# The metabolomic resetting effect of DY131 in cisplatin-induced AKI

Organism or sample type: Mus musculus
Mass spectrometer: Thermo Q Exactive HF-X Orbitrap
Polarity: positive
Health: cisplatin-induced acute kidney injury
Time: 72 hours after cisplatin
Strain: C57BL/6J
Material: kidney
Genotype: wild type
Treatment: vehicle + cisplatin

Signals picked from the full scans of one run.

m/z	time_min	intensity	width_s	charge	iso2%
133.1	0.38	7.1e5	4	-	-
369.3	0.43	5.8e5	3	-	-
223.1	0.43	4.4e5	4	1	-
134.1	0.48	2.7e7	4	1	-
175.1	0.48	1.1e6	4	1	-
132.0	0.48	9.1e5	4	-	-
106.1	0.48	4.6e5	4	-	-
145.0	0.49	8.6e5	11	-	-
682.5	0.52	2.6e6	3	1	-
663.4	0.52	1.9e6	4	-	-
337.3	0.52	1.7e6	5	-	-
730.5	0.52	1.7e6	4	1	-
385.3	0.52	1.4e6	5	-	-
684.6	0.52	1.2e6	3	1	-
658.5	0.52	9.9e5	4	1	27
706.5	0.52	7.4e5	3	1	-
536.2	0.52	4.7e5	4	1	-
634.5	0.52	4.6e5	4	1	-
311.2	0.52	4.4e5	5	-	-
656.5	0.52	4.2e5	4	-	-
429.4	0.54	1.0e6	4	-	-
446.4	0.54	9.2e5	3	-	-
430.4	0.54	6.6e5	4	-	-
313.3	0.54	5.9e5	4	-	-
718.6	0.55	5.0e5	4	-	-
408.3	0.55	4.6e5	3	-	-
338.3	0.57	8.3e6	4	-	-
628.6	0.57	3.4e6	4	1	-
376.3	0.57	3.3e6	3	1	-
646.6	0.57	3.3e6	4	1	-
393.3	0.57	1.4e6	3	-	-
648.6	0.57	1.2e6	4	1	-
630.6	0.57	1.1e6	4	1	-
602.6	0.57	1.0e6	4	-	-
620.6	0.57	9.1e5	4	1	-
626.6	0.57	5.6e5	4	-	-
644.6	0.57	5.2e5	4	-	-
350.3	0.57	4.8e5	3	-	-
536.5	0.58	7.2e6	4	1	-
520.5	0.58	7.0e6	4	1	-
519.5	0.58	5.2e6	4	-	-
144.1	0.58	4.0e6	3	1	4
538.5	0.58	3.9e6	4	-	-
262.2	0.58	1.6e6	3	1	-
282.3	0.58	1.6e6	3	1	-
485.3	0.58	1.2e6	3	-	-
256.3	0.58	9.1e5	4	1	-
264.3	0.58	8.8e5	5	1	-
394.3	0.58	6.9e5	4	1	-
352.3	0.58	5.7e5	5	-	-
296.3	0.60	2.7e6	3	-	-
298.3	0.60	2.2e6	5	-	-
280.3	0.60	1.5e6	4	1	-
438.4	0.60	7.6e5	4	1	-
386.3	0.61	8.2e6	5	1	-
361.3	0.61	3.4e6	3	1	17
838.6	0.61	1.5e6	4	-	-
120.1	0.61	1.5e6	3	-	-
482.4	0.61	1.1e6	4	-	-
860.5	0.61	7.1e5	3	-	-
294.2	0.61	5.3e5	4	-	-
91.1	0.61	5.0e5	4	-	-
118.1	0.61	4.7e5	4	-	-
270.2	0.61	4.7e5	3	-	-
198.1	0.61	4.4e5	5	-	-
337.3	0.63	2.3e7	4	-	-
339.3	0.63	1.2e7	4	1	-
577.5	0.63	6.7e6	3	1	-
288.3	0.63	5.8e6	3	-	-
146.1	0.63	4.6e6	3	-	-
316.3	0.63	2.8e6	3	-	-
132.1	0.63	2.3e6	4	-	-
603.5	0.63	1.3e6	3	-	-
311.3	0.63	1.0e6	3	-	-
575.5	0.63	1.0e6	3	-	-
164.1	0.63	1.0e6	3	-	-
208.2	0.63	8.7e5	3	-	-
155.1	0.63	8.1e5	3	1	-
86.1	0.63	7.7e5	4	-	-
773.5	0.63	7.6e5	4	-	-
599.5	0.63	7.2e5	3	-	-
335.3	0.63	6.7e5	4	-	-
313.3	0.63	6.4e5	3	-	-
245.2	0.63	6.1e5	3	-	-
792.6	0.64	7.5e7	4	1	18
834.6	0.64	1.2e7	4	1	29
819.6	0.64	1.0e7	4	1	-
832.6	0.64	8.7e6	4	1	-
790.6	0.64	5.1e6	5	1	-
817.6	0.64	4.0e6	3	-	-
856.6	0.64	7.0e5	4	-	-
806.6	0.66	5.3e7	5	1	-
810.6	0.66	1.5e7	6	1	17
768.6	0.66	6.4e6	5	1	18
830.6	0.66	5.7e6	4	1	-
766.6	0.66	4.6e6	4	1	-
804.5	0.66	1.6e6	6	1	-
774.5	0.66	1.4e6	5	1	-
748.5	0.66	1.1e6	6	1	-
184.1	0.66	1.1e6	5	-	-
778.6	0.66	1.0e6	6	-	-
764.5	0.66	1.0e6	6	-	-
772.5	0.66	6.0e5	5	-	-
782.6	0.67	2.8e7	6	1	-
784.6	0.67	1.1e7	10	1	-
780.5	0.67	1.6e6	6	-	-
788.6	0.67	1.3e6	8	-	-
750.5	0.67	1.2e6	7	1	-
385.3	0.76	1.7e6	5	1	-
145.0	0.76	1.3e6	7	-	-
337.3	0.79	3.7e6	4	1	-
339.3	0.79	1.8e6	5	1	-
122.1	0.79	1.7e6	13	-	-
199.1	0.81	6.9e5	5	1	-
104.1	0.82	1.9e6	4	-	-
87.1	0.84	5.6e5	5	-	-
173.1	0.84	5.4e5	5	1	-
134.1	0.85	1.4e6	4	-	-
90.1	0.87	1.3e6	4	-	-
175.1	0.87	9.6e5	6	1	-
108.1	0.94	1.1e7	13	1	-
125.1	0.94	2.6e6	14	-	-
295.1	0.94	5.1e5	6	-	-
756.6	0.96	8.7e5	18	-	-
316.3	0.96	6.6e5	5	-	-
288.3	0.99	2.0e6	5	-	-
87.1	0.99	6.6e5	14	-	-
134.1	1.00	6.0e6	5	1	-
123.1	1.02	4.3e8	5	1	-
758.6	1.02	1.9e7	17	1	-
164.1	1.02	3.0e6	5	-	-
119.1	1.02	1.3e6	5	-	-
788.6	1.02	1.1e6	8	-	-
122.7	1.02	1.0e6	5	-	-
80.0	1.02	1.0e6	5	-	-
123.4	1.02	9.5e5	4	-	-
274.3	1.02	6.9e5	4	-	-
127.1	1.02	6.9e5	4	-	-
765.5	1.02	4.5e5	6	-	-
96.0	1.02	4.3e5	5	-	-
760.6	1.03	8.1e6	17	1	12
732.6	1.03	1.4e6	15	1	-
854.6	1.03	1.1e6	8	1	20
746.6	1.03	6.3e5	9	1	-
184.1	1.03	6.0e5	14	-	-
745.6	1.03	5.3e5	19	-	-
816.6	1.05	2.3e6	17	1	-
120.1	1.05	1.1e6	5	-	-
577.5	1.05	1.0e6	5	1	-
246.2	1.05	6.7e5	12	-	-
818.6	1.06	6.8e6	13	1	23
834.6	1.06	4.0e6	36	1	24
734.6	1.06	3.0e6	18	1	11
832.6	1.06	2.8e6	36	-	-
130.1	1.06	1.3e6	5	-	-
774.5	1.06	1.0e6	37	-	-
830.6	1.08	2.0e6	36	1	-
795.6	1.08	1.2e6	9	-	-
790.6	1.09	1.4e6	40	-	-
775.5	1.11	5.2e5	36	-	-
792.6	1.12	2.2e7	55	1	18
833.6	1.12	1.6e6	37	-	-
86.1	1.15	5.3e5	5	-	-
812.6	1.21	9.2e5	28	-	-
837.6	1.21	4.4e5	35	-	-
234.2	1.23	4.7e5	4	-	-
111.1	1.24	1.5e7	42	1	-
110.1	1.29	1.1e6	40	-	-
97.0	1.29	5.9e5	42	1	-
147.1	1.37	1.0e6	7	-	-
282.3	1.41	4.5e6	4	1	-
300.3	1.41	3.3e6	5	1	-
153.1	1.42	1.1e7	7	1	-
177.1	1.42	1.7e6	7	1	-
724.5	1.42	8.9e5	73	-	-
780.5	1.42	7.4e5	33	1	-
280.3	1.45	2.0e6	5	1	-
74.1	1.45	4.9e5	5	-	-
298.3	1.47	1.8e6	4	-	-
161.1	1.52	7.0e5	8	-	-
250.1	1.55	2.2e6	9	1	-
298.1	1.59	4.1e6	10	1	-
136.1	1.61	1.4e6	15	-	-
87.1	1.62	6.2e5	10	-	-
151.1	1.64	1.0e6	7	-	-
128.1	1.65	6.0e6	5	1	-
87.1	1.73	6.9e5	9	-	-
788.6	1.77	8.1e5	43	-	-
84.1	1.79	4.2e5	62	-	-
101.1	1.82	5.3e5	63	-	-
812.6	1.89	7.7e5	44	-	-
725.5	1.91	4.9e5	88	-	-
246.2	1.95	6.4e5	17	-	-
104.1	1.95	4.8e5	4	-	-
765.5	1.95	4.2e5	12	-	-
780.5	2.03	7.4e5	30	-	-
113.1	2.03	7.2e5	9	-	-
724.5	2.05	9.3e5	18	-	-
145.0	2.12	1.2e6	5	-	-
147.0	2.12	6.1e5	5	-	-
